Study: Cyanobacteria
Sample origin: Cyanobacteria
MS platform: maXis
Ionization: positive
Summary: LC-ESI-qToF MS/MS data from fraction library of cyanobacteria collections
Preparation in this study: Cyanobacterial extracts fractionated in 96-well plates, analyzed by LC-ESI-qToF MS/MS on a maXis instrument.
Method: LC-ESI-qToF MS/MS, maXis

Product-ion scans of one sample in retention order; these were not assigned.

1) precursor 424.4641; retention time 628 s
228.230   999 / 256.266   976 / 381.069   732 / 242.252   662 / 288.926   651 / 353.946   651 / 214.253   546 / 413.365   546 / 257.263   534 / 133.097   500 / 349.190   488 / 339.969   465 / 407.388   465 / 422.242   465 / 105.066   453 / 182.869   453 / 337.131   453 / 409.282   430

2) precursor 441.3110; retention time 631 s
371.162   999 / 192.967   549 / 438.239   522 / 189.986   513 / 315.164   495 / 385.190   486 / 318.172   477 / 380.405   468 / 275.103   423 / 253.208   405 / 439.245   405 / 306.886   396 / 316.177   387 / 253.081   378 / 439.145   378 / 243.244   369 / 331.173   369 / 167.012   351

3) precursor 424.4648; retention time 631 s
228.231   999 / 256.264   994 / 200.230   491 / 213.177   343 / 135.011   331 / 153.161   319 / 187.234   313 / 278.187   301 / 147.017   296 / 389.340   296 / 309.100   266 / 243.120   260 / 257.270   260 / 258.052   260 / 422.443   260 / 187.153   248 / 214.256   248 / 135.118   242

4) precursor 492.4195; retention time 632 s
270.244   999 / 271.247   298 / 353.268   221 / 271.278   91 / 470.248   86 / 272.282   83 / 189.016   80 / 218.073   80 / 355.311   79 / 363.779   74 / 291.237   72 / 201.172   71 / 423.344   71 / 208.883   69 / 439.057   69 / 443.366   69 / 387.027   68 / 226.217   66

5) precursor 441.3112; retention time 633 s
438.243   999 / 226.964   631 / 306.899   557 / 336.288   557 / 291.042   524 / 122.108   483 / 161.092   434 / 245.096   426 / 137.129   393 / 271.313   377 / 438.190   377 / 133.080   369 / 173.094   369 / 426.306   369 / 227.950   360 / 239.168   360 / 315.149   360 / 438.343   360

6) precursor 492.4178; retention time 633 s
270.242   999 / 271.247   186 / 242.213   83 / 272.253   72 / 226.226   71 / 165.093   60 / 218.919   49 / 243.172   46 / 446.393   46 / 179.145   45 / 316.225   45 / 326.298   44 / 490.350   44 / 270.296   43 / 400.335   42 / 191.056   41 / 229.086   40 / 134.999   39

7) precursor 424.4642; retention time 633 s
229.230   999 / 256.263   946 / 228.233   936 / 289.930   547 / 357.129   547 / 153.132   526 / 288.918   526 / 146.982   484 / 284.311   473 / 273.240   463 / 341.275   463 / 165.086   452 / 254.249   442 / 338.137   431 / 367.227   431 / 156.077   421 / 270.279   421 / 385.256   400

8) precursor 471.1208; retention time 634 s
270.242   999 / 425.452   388 / 469.384   374 / 424.452   248 / 172.115   192 / 116.051   187 / 271.248   156 / 226.237   142 / 265.966   142 / 424.399   133 / 227.214   122 / 275.289   117 / 468.245   113 / 226.955   108 / 200.951   104 / 232.186   104 / 286.040   99 / 453.409   95

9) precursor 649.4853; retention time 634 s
647.460   999 / 430.910   579 / 226.951   507 / 379.905   463 / 291.232   427 / 311.242   398 / 480.380   398 / 381.222   391 / 611.903   384 / 489.347   376 / 641.383   376 / 174.029   369 / 596.475   347 / 369.276   340 / 610.478   340 / 646.504   340 / 297.213   333 / 424.209   333

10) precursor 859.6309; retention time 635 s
441.294   999 / 442.298   311 / 443.308   71 / 315.155   63 / 859.637   60 / 430.913   54 / 443.350   41 / 226.953   38 / 364.369   37 / 855.819   36 / 857.542   35 / 158.969   33 / 301.178   33 / 558.258   33 / 856.668   33 / 293.214   32 / 227.955   31

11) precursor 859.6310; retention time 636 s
441.296   999 / 442.299   246 / 226.948   46 / 315.159   37 / 443.304   35 / 480.537   33

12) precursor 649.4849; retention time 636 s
646.493   999 / 430.908   689 / 647.479   630 / 158.961   621 / 514.873   563 / 646.721   553 / 647.415   543 / 322.193   524 / 647.336   524 / 442.865   514 / 646.388   514 / 646.459   504 / 295.184   485 / 166.023   475 / 255.170   475 / 603.187   456 / 337.234   446 / 382.094   446

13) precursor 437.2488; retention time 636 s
227.200   999 / 435.315   934 / 371.155   806 / 301.141   655 / 320.862   644 / 300.968   634 / 142.134   602 / 435.256   569 / 373.318   526 / 402.368   505 / 133.101   494 / 170.056   494 / 434.192   472 / 243.926   451 / 189.095   440 / 393.419   430 / 178.103   419 / 215.176   419

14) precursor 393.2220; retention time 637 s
390.268   999 / 391.191   951 / 241.067   689 / 261.132   678 / 199.010   666 / 226.950   618 / 311.271   618 / 390.317   618 / 151.031   606 / 149.030   583 / 167.035   570 / 223.087   559 / 391.274   547 / 141.161   535 / 111.080   523 / 190.971   511 / 307.307   511 / 239.165   487

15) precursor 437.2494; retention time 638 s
320.862   999 / 371.168   870 / 315.158   658 / 269.894   611 / 399.727   611 / 406.205   588 / 434.251   576 / 435.300   576 / 252.874   564 / 435.397   564 / 232.970   541 / 266.122   541 / 270.973   517 / 165.020   494 / 377.369   494 / 395.400   494 / 423.318   494 / 184.881   482

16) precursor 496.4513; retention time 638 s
494.561   999 / 227.129   746 / 226.949   733 / 353.275   390 / 362.928   233 / 496.447   218 / 121.065   200 / 354.273   180 / 455.136   161 / 158.964   152 / 493.395   152 / 249.115   150 / 430.926   130 / 493.810   128 / 428.285   125 / 456.127   123 / 367.285   117 / 229.132   112

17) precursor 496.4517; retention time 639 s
494.565   999 / 226.954   748 / 353.269   448 / 227.127   412 / 259.236   384 / 354.272   349 / 158.970   175 / 362.931   165 / 172.870   137 / 496.458   135 / 493.317   122 / 227.227   118 / 446.975   118 / 260.242   116 / 494.274   116 / 199.050   110 / 455.354   110 / 166.092   108

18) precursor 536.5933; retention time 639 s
397.293   999 / 523.455   543 / 271.158   465 / 133.088   362 / 121.069   333 / 534.390   317 / 265.957   292 / 533.441   276 / 534.588   251 / 212.231   238 / 217.087   230 / 321.027   230 / 275.241   226 / 327.202   226 / 336.945   226 / 501.305   226 / 184.209   222 / 533.319   214

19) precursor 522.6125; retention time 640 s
270.320   999 / 320.871   984 / 397.288   899 / 271.152   846 / 441.292   823 / 519.435   669 / 519.549   607 / 457.365   577 / 520.583   561 / 442.295   515 / 314.209   484 / 485.796   484 / 488.439   461 / 443.294   423 / 244.278   415 / 271.285   415 / 489.332   407 / 247.203   392

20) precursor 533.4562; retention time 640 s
329.931   999 / 365.180   869 / 226.955   854 / 232.982   825 / 398.358   796 / 271.275   782 / 313.339   738 / 397.896   738 / 439.265   738 / 464.394   724 / 289.904   710 / 466.836   695 / 226.241   680 / 530.445   666 / 531.831   666 / 292.215   652 / 531.329   637 / 254.145   622

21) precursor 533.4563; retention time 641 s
226.951   999 / 531.371   580 / 469.371   560 / 328.981   398 / 397.297   398 / 398.360   391 / 526.494   378 / 166.097   358 / 324.732   358 / 464.063   358 / 504.945   358 / 361.240   351 / 365.244   344 / 501.437   344 / 453.775   337 / 219.110   331 / 243.955   331 / 311.924   331

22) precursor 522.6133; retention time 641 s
397.294   999 / 520.379   574 / 271.151   567 / 243.262   454 / 398.288   432 / 520.348   418 / 214.107   397 / 485.396   397 / 519.339   390 / 184.897   383 / 256.185   354 / 519.800   347 / 178.053   333 / 194.126   333 / 271.284   333 / 520.081   333 / 257.254   326 / 292.204   326

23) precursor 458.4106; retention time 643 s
456.271   999 / 455.274   660 / 455.342   465 / 183.019   383 / 173.074   358 / 338.342   333 / 368.090   320 / 265.973   308 / 420.127   302 / 456.517   302 / 294.938   295 / 275.109   283 / 254.139   270 / 397.169   270 / 375.169   257 / 156.149   251 / 252.872   251 / 366.405   245

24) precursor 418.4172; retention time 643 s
149.023   999 / 390.407   237 / 391.418   193 / 150.027   180 / 222.261   177 / 264.228   164 / 416.432   161 / 121.031   152 / 218.887   152 / 384.205   152 / 408.392   152 / 250.215   148 / 159.119   142 / 281.020   142 / 96.045   133 / 286.260   133 / 216.919   126 / 353.265   126

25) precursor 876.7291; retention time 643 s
458.397   999 / 459.399   367 / 460.403   122 / 226.949   92 / 457.265   75 / 441.300   49 / 447.898   47 / 461.395   43 / 460.342   43 / 430.911   38 / 409.137   37 / 455.314   36 / 457.360   36 / 745.453   34 / 418.399   32 / 439.519   31 / 499.422   31 / 288.770   30

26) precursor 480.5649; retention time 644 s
418.401   999 / 441.298   973 / 419.405   390 / 442.300   318 / 459.324   162 / 390.420   138 / 226.949   126 / 152.108   109 / 252.226   83 / 179.157   82 / 445.424   82 / 397.237   75 / 291.862   74 / 178.090   71 / 242.290   71 / 254.145   71 / 136.074   68 / 96.042   66

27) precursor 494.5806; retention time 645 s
227.129   999 / 353.268   717 / 226.952   606 / 354.270   414 / 492.302   286 / 357.148   276 / 228.138   262 / 165.102   227 / 456.322   221 / 226.122   200 / 450.471   200 / 357.281   196 / 288.922   186 / 455.138   186 / 127.147   183 / 137.067   183 / 492.387   179 / 202.081   176

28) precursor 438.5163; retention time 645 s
337.227   999 / 133.989   964 / 392.364   930 / 436.214   895 / 169.087   878 / 156.104   861 / 189.010   861 / 436.283   861 / 274.140   792 / 371.168   792 / 214.257   758 / 315.153   741 / 134.999   723 / 284.271   723 / 242.277   706 / 210.969   689 / 331.107   689 / 261.122   672

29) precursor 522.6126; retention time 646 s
484.412   999 / 485.415   426 / 520.390   399 / 458.395   166 / 271.158   129 / 486.415   114 / 441.292   112 / 520.588   81 / 388.847   74 / 453.095   63 / 397.310   62 / 519.441   62 / 492.545   58 / 184.887   55 / 282.316   54 / 265.954   53 / 270.316   53 / 380.286   53

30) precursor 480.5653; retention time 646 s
441.300   999 / 418.404   783 / 442.298   367 / 417.425   202 / 419.407   188 / 444.423   156 / 416.426   122 / 478.511   97 / 478.319   96 / 443.302   94 / 162.094   80 / 236.246   80 / 284.322   80 / 415.390   80 / 477.784   77 / 477.680   76 / 208.207   74 / 257.295   74
